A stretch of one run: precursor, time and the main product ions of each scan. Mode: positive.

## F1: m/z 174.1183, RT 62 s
mass_to_charge = [87.940, 99.975, 101.953, 102.057, 103.120, 114.091, 116.931, 116.970, 118.928, 120.951, 121.953, 131.020, 138.952, 138.973, 139.966, 142.939, 145.058, 150.948, 154.914, 156.960, 158.968]
rel_int = [44, 38, 55, 47, 43, 47, 37, 49, 52, 92, 38, 41, 44, 48, 38, 23, 49, 35, 29, 100, 34]

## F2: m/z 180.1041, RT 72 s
mass_to_charge = [95.050, 100.950, 108.081, 115.079, 120.980, 128.962, 137.057, 170.963, 172.996]
rel_int = [79, 69, 100, 66, 93, 84, 62, 59, 62]

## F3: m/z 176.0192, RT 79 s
mass_to_charge = [89.030, 96.895, 97.957, 102.055, 106.998, 108.940, 112.988, 116.998, 124.033, 128.105, 130.015, 133.932, 134.938, 134.998, 138.953, 138.982, 139.010, 139.952, 140.044, 140.957, 141.954, 146.973, 152.949, 156.960, 156.983, 158.963, 170.969, 174.113]
rel_int = [41, 33, 31, 36, 33, 23, 28, 36, 18, 29, 48, 29, 26, 36, 88, 30, 14, 26, 14, 58, 40, 30, 31, 99, 36, 55, 39, 100]

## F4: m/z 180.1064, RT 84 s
mass_to_charge = [100.927, 101.961, 116.930, 120.956, 121.087, 133.976, 136.983, 148.975, 149.038]
rel_int = [84, 96, 60, 53, 67, 93, 38, 91, 100]

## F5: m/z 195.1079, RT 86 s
mass_to_charge = [94.100, 96.938, 104.912, 105.946, 107.961, 110.018, 116.930, 123.931, 128.960, 136.927, 138.951, 149.938, 152.944, 154.033, 156.963, 156.990, 158.971, 170.959, 171.049, 172.939, 174.969, 174.996, 176.935, 187.021]
rel_int = [46, 46, 5, 37, 72, 30, 42, 34, 28, 35, 36, 37, 17, 32, 100, 12, 46, 39, 31, 38, 40, 51, 25, 25]

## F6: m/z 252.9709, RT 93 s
mass_to_charge = [89.896, 120.949, 125.944, 140.183, 140.983, 142.020, 146.914, 166.968, 169.898, 172.957, 176.940, 177.916, 182.923, 183.982, 196.086, 198.929, 199.923, 200.915, 201.923, 210.933, 216.941, 217.922, 218.940, 231.914, 233.964, 234.942, 235.946, 236.951]
rel_int = [37, 24, 24, 50, 31, 39, 28, 34, 50, 40, 30, 30, 42, 36, 46, 91, 25, 33, 24, 31, 100, 29, 29, 30, 46, 37, 28, 28]

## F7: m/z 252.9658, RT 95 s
mass_to_charge = [106.989, 112.086, 115.997, 134.938, 136.923, 138.862, 139.087, 144.974, 145.973, 168.973, 187.016, 189.950, 193.126, 196.097, 198.929, 200.923, 212.922, 213.939, 216.907, 216.937, 217.050, 218.931, 218.955, 234.954, 235.946, 235.984, 236.923, 237.113]
rel_int = [15, 16, 25, 8, 22, 18, 22, 13, 26, 18, 20, 16, 19, 9, 39, 13, 28, 28, 21, 49, 22, 16, 16, 100, 38, 17, 19, 14]

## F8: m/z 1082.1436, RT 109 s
mass_to_charge = [143.948, 144.081, 145.089, 156.095, 160.049, 161.107, 162.100, 162.121, 907.676, 921.979, 929.986, 944.011, 1048.807]
rel_int = [20, 100, 21, 22, 24, 78, 17, 22, 8, 11, 4, 31, 18]

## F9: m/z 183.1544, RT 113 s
mass_to_charge = [98.960, 102.930, 104.959, 114.957, 115.967, 116.971, 120.951, 121.982, 124.969, 125.050, 126.969, 127.942, 129.071, 131.949, 133.980, 134.980, 138.958, 142.985, 148.962, 156.976, 158.971, 174.986]
rel_int = [76, 26, 27, 33, 26, 57, 49, 31, 29, 10, 100, 31, 24, 41, 11, 29, 31, 37, 25, 28, 18, 21]

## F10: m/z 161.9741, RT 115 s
mass_to_charge = [71.914, 96.939, 97.967, 98.972, 100.910, 101.945, 103.944, 117.071, 126.974, 133.985, 134.935, 134.956, 136.952, 143.072, 144.048, 144.079, 145.083, 147.078, 160.094]
rel_int = [14, 15, 13, 20, 2, 12, 12, 12, 11, 11, 10, 12, 18, 21, 7, 100, 15, 11, 23]

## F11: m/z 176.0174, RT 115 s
mass_to_charge = [88.953, 98.960, 106.954, 106.993, 108.996, 110.008, 116.925, 116.973, 117.982, 118.915, 118.978, 120.953, 122.945, 125.001, 130.008, 133.074, 133.983, 134.940, 138.953, 139.952, 147.970, 156.963, 158.952, 158.971, 164.979, 168.957, 170.965, 174.116]
rel_int = [43, 33, 38, 33, 38, 41, 36, 47, 41, 39, 36, 38, 30, 34, 50, 44, 60, 48, 42, 85, 45, 100, 39, 41, 33, 42, 34, 39]

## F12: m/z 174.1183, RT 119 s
mass_to_charge = [90.079, 106.961, 114.968, 114.998, 115.950, 116.992, 120.949, 122.952, 128.100, 135.941, 138.948, 139.943, 140.962, 156.963, 158.969, 171.860]
rel_int = [38, 42, 33, 31, 35, 35, 33, 36, 28, 36, 57, 32, 13, 100, 45, 42]

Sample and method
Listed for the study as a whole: Acropora, Porites
Acquired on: maXis
Preparation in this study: Tissue discs extracted in 70% methanol/30% water; Bruker maXis qTOF, water-acetonitrile gradient with 0.1% formic acid, 0.5 ml/min, positive mode data-dependent MS/MS.
Transect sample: B
Material: coral or algae tissue disc
Setting: Vostok island
Method: maXis qTOF positive mode
Extract: 70% methanol
Title: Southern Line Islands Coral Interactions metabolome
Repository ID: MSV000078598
